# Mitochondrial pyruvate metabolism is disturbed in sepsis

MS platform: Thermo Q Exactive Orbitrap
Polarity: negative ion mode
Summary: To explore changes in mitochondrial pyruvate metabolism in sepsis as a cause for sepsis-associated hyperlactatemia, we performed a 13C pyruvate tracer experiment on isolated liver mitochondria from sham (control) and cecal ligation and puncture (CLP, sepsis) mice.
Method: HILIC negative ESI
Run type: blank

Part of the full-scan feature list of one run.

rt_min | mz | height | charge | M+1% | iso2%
32.06 | 328.284 | 4.9e5 | - | - | -
32.08 | 481.401 | 1.2e6 | 1 | 31 | -
32.08 | 381.347 | 1.1e6 | - | - | -
32.08 | 495.452 | 3.5e5 | - | - | -
32.08 | 441.369 | 1.2e6 | - | - | -
32.09 | 131.944 | 3.2e6 | - | - | -
32.09 | 133.924 | 5.7e5 | - | - | -
32.09 | 167.071 | 3.6e5 | - | - | -
32.11 | 212.070 | 6.5e5 | - | - | -
32.11 | 452.337 | 3.6e5 | - | - | -
32.12 | 492.380 | 4.3e5 | - | - | -
32.13 | 393.293 | 7.8e5 | - | - | -
32.13 | 407.309 | 4.5e5 | - | - | -
32.13 | 468.417 | 4.0e5 | - | - | -
32.14 | 561.464 | 6.3e5 | 1 | 44 | -
32.15 | 397.342 | 6.2e5 | - | - | -
32.16 | 132.943 | 8.3e5 | - | - | -
32.16 | 427.353 | 5.0e5 | - | - | -
32.17 | 281.247 | 1.3e7 | 1 | 20 | -
32.17 | 338.324 | 1.0e6 | - | - | -
32.17 | 501.327 | 3.6e5 | - | - | -
32.18 | 442.372 | 3.5e5 | - | - | -
32.19 | 613.524 | 6.1e5 | 1 | 44 | -
32.19 | 456.416 | 4.7e5 | - | - | -
32.19 | 451.426 | 3.4e5 | - | - | -
32.20 | 523.375 | 1.7e6 | - | - | -
32.20 | 499.330 | 1.0e6 | 1 | 29 | -
32.21 | 337.321 | 4.2e6 | - | - | -
32.21 | 511.448 | 1.6e6 | - | - | -
32.21 | 284.266 | 8.4e5 | - | - | -
32.22 | 558.402 | 6.3e5 | - | - | -
32.22 | 321.253 | 3.5e5 | - | - | -
32.23 | 346.284 | 1.7e6 | - | - | -
32.23 | 524.379 | 5.7e5 | - | - | -
32.24 | 532.385 | 6.5e5 | - | - | -
32.25 | 283.263 | 4.1e6 | - | - | -
32.25 | 314.269 | 3.9e5 | - | - | -
32.26 | 393.293 | 9.5e5 | - | - | -
32.26 | 512.451 | 6.1e5 | - | - | -
32.27 | 539.370 | 6.1e5 | 1 | 39 | -
32.28 | 531.474 | 4.9e5 | 1 | 38 | -
32.29 | 407.309 | 4.4e5 | - | - | -
32.30 | 394.287 | 4.4e5 | - | - | -
32.31 | 85.029 | 9.5e5 | - | - | -
32.32 | 250.144 | 5.6e5 | - | - | -
32.34 | 393.347 | 2.6e6 | 1 | 26 | -
32.34 | 265.228 | 3.9e5 | - | - | -
32.37 | 407.309 | 4.5e5 | - | - | -
32.38 | 453.369 | 1.0e6 | 1 | 31 | -
32.38 | 620.537 | 8.4e5 | - | - | -
32.39 | 568.506 | 1.4e6 | 1 | 37 | -
32.39 | 463.390 | 4.3e5 | - | - | -
32.41 | 417.332 | 7.6e5 | 1 | 29 | -
32.41 | 396.311 | 4.0e5 | - | - | -
32.41 | 621.541 | 3.6e5 | - | - | -
32.43 | 75.009 | 1.8e6 | - | - | -
32.43 | 401.337 | 9.9e5 | - | - | -
32.43 | 85.029 | 9.2e5 | - | - | -
32.43 | 501.442 | 5.7e5 | 1 | 38 | -
32.44 | 492.416 | 3.3e5 | - | - | -
32.45 | 212.069 | 7.4e5 | - | - | -
32.46 | 406.307 | 5.2e6 | 1 | 7 | -
32.48 | 297.278 | 1.0e6 | - | - | -
32.48 | 393.293 | 1.0e6 | - | - | -
32.48 | 197.022 | 4.1e5 | - | - | -
32.49 | 331.266 | 1.3e7 | - | - | -
32.49 | 108.996 | 2.7e6 | - | - | -
32.49 | 346.285 | 2.2e6 | 1 | 14 | -
32.49 | 523.331 | 8.0e5 | - | - | -
32.49 | 533.370 | 4.5e5 | - | - | -
32.49 | 125.061 | 3.3e5 | - | - | -
32.50 | 377.271 | 2.3e6 | - | - | -
32.50 | 443.384 | 6.8e5 | - | - | -
32.50 | 407.309 | 5.1e5 | - | - | -
32.51 | 469.437 | 1.1e6 | 1 | 33 | -
32.51 | 597.368 | 7.4e5 | - | - | -
32.51 | 508.375 | 3.8e5 | - | - | -
32.52 | 269.248 | 4.0e6 | - | - | -
32.52 | 393.293 | 9.5e5 | - | - | -
32.52 | 433.298 | 6.1e5 | - | - | -
32.52 | 536.443 | 5.9e5 | - | - | -
32.52 | 454.353 | 5.6e5 | - | - | -
32.52 | 131.952 | 3.2e5 | - | - | -
32.52 | 457.400 | 9.0e6 | 1 | 28 | 4
32.52 | 325.321 | 7.2e5 | - | - | -
32.52 | 572.436 | 4.8e5 | - | - | -
32.52 | 514.459 | 4.5e5 | - | - | -
32.52 | 402.341 | 3.2e5 | - | - | -
32.53 | 419.318 | 1.0e6 | - | - | -
32.53 | 433.356 | 9.8e5 | 1 | 31 | 33
32.53 | 698.440 | 7.5e5 | - | - | -
32.53 | 333.263 | 4.4e5 | - | - | -
32.53 | 465.324 | 3.8e5 | - | - | -
32.53 | 224.165 | 3.5e5 | - | - | -
32.54 | 299.269 | 8.7e5 | - | - | -
32.54 | 491.359 | 7.4e5 | - | - | -
32.55 | 473.395 | 4.0e5 | - | - | -
32.56 | 583.353 | 4.0e6 | - | - | -
32.56 | 407.300 | 7.9e5 | - | - | -
32.56 | 655.392 | 7.1e5 | - | - | -
32.56 | 270.251 | 6.6e5 | - | - | -
32.56 | 469.265 | 4.6e5 | - | - | -
32.57 | 455.421 | 2.0e6 | - | - | -
32.57 | 393.284 | 1.7e6 | - | - | -
32.57 | 598.517 | 4.0e5 | - | - | -
32.58 | 364.263 | 7.2e5 | - | - | -
32.58 | 98.061 | 6.2e5 | - | - | -
32.58 | 230.176 | 3.2e5 | - | - | -
32.59 | 392.290 | 1.1e7 | 1 | 9 | -
32.59 | 329.198 | 7.9e5 | 1 | 27 | -
32.59 | 212.080 | 5.4e5 | - | - | -
32.60 | 534.464 | 1.3e6 | 1 | 40 | -
32.60 | 456.424 | 6.5e5 | - | - | -
32.60 | 519.453 | 3.3e5 | - | - | -
32.61 | 332.269 | 2.1e6 | - | - | -
32.61 | 339.300 | 1.1e6 | - | - | -
32.61 | 819.636 | 5.7e5 | - | - | -
32.61 | 415.305 | 3.8e5 | - | - | -
32.61 | 597.505 | 3.6e5 | - | - | -
32.62 | 463.327 | 4.9e6 | - | - | -
32.62 | 584.355 | 1.3e6 | - | - | -
32.62 | 407.309 | 4.5e5 | - | - | -
32.62 | 527.407 | 3.3e5 | - | - | -
32.63 | 469.401 | 1.2e6 | 1 | 34 | -
32.64 | 345.281 | 1.1e7 | 1 | 18 | -
32.64 | 353.315 | 4.7e6 | 1 | 26 | -
32.64 | 393.292 | 8.1e5 | - | - | -
32.64 | 656.394 | 3.3e5 | - | - | -
32.66 | 487.375 | 1.2e6 | - | - | -
32.66 | 507.372 | 9.9e5 | - | - | -
32.66 | 596.501 | 7.9e5 | - | - | -
32.66 | 672.506 | 5.4e5 | - | - | -
32.66 | 820.639 | 4.4e5 | - | - | -
32.66 | 637.418 | 4.1e5 | - | - | -
32.67 | 705.552 | 1.1e6 | - | - | -
32.67 | 507.380 | 7.6e5 | - | - | -
32.67 | 391.300 | 3.2e5 | - | - | -
32.68 | 393.293 | 8.4e5 | - | - | -
32.69 | 513.346 | 2.5e6 | 1 | 31 | -
32.69 | 85.029 | 9.4e5 | - | - | -
32.69 | 609.321 | 6.2e5 | 1 | 38 | -
32.69 | 488.378 | 3.5e5 | - | - | -
32.70 | 540.365 | 4.6e5 | - | - | -
32.71 | 383.326 | 4.6e5 | - | - | -
32.72 | 553.386 | 2.0e6 | - | - | -
32.72 | 341.315 | 8.5e5 | - | - | -
32.72 | 407.309 | 4.2e5 | - | - | -
32.72 | 638.548 | 3.4e5 | - | - | -
32.73 | 515.343 | 8.8e5 | 1 | 33 | -
32.74 | 432.384 | 9.7e5 | - | - | -
32.74 | 323.305 | 7.5e5 | - | - | -
32.74 | 539.370 | 4.5e5 | - | - | -
32.74 | 482.432 | 3.4e5 | - | - | -
32.74 | 157.016 | 3.3e5 | - | - | -
32.74 | 447.350 | 3.4e5 | - | - | -
32.75 | 464.332 | 1.1e6 | - | - | -
32.75 | 212.080 | 5.3e5 | - | - | -
32.76 | 394.331 | 8.1e5 | 1 | 25 | -
32.77 | 115.923 | 5.8e5 | - | - | -
32.80 | 706.555 | 5.2e5 | - | - | -
32.81 | 346.285 | 2.3e6 | - | - | -
32.81 | 393.293 | 8.9e5 | - | - | -
32.82 | 538.394 | 1.3e6 | - | - | -
32.82 | 415.353 | 3.5e5 | - | - | -
32.83 | 423.259 | 3.3e5 | - | - | -
32.84 | 85.029 | 9.3e5 | - | - | -
32.84 | 554.390 | 7.0e5 | - | - | -
32.85 | 537.391 | 4.0e6 | - | - | -
32.85 | 524.443 | 7.8e5 | 1 | 36 | -
32.85 | 212.070 | 6.9e5 | - | - | -
32.87 | 455.384 | 6.9e6 | 1 | 28 | 4
32.87 | 557.474 | 3.5e5 | - | - | -
32.88 | 279.243 | 1.3e6 | - | - | -
32.89 | 431.340 | 2.0e6 | 1 | 24 | 32
32.90 | 395.363 | 5.3e6 | 1 | 25 | -
32.90 | 438.358 | 3.0e6 | 1 | 29 | -
32.90 | 818.589 | 3.0e6 | 1 | 46 | -
32.90 | 335.269 | 1.3e6 | 1 | 19 | -
32.90 | 556.470 | 9.8e5 | - | - | -
32.90 | 845.608 | 4.1e5 | - | - | -
32.91 | 445.353 | 3.9e6 | - | - | -
32.92 | 131.947 | 3.2e5 | - | - | -
32.93 | 457.364 | 6.8e5 | - | - | -
32.94 | 378.336 | 9.1e5 | 1 | 30 | -
32.94 | 407.309 | 4.9e5 | - | - | -
32.94 | 347.278 | 4.1e5 | - | - | -
32.95 | 393.293 | 7.8e5 | - | - | -
32.96 | 415.305 | 3.3e5 | - | - | -
32.97 | 645.531 | 3.7e5 | - | - | -
32.98 | 85.029 | 8.7e5 | - | - | -
32.99 | 346.285 | 2.2e6 | - | - | -
32.99 | 820.596 | 4.2e5 | - | - | -
33.00 | 697.438 | 1.5e6 | - | - | -
33.00 | 568.506 | 9.1e5 | 1 | 45 | -
33.00 | 313.077 | 7.5e5 | - | - | -
33.00 | 165.041 | 4.7e5 | - | - | -
33.00 | 465.406 | 4.6e5 | - | - | -
33.00 | 212.080 | 4.6e5 | - | - | -
33.01 | 75.009 | 2.0e6 | - | - | -
33.02 | 446.357 | 9.0e5 | - | - | -
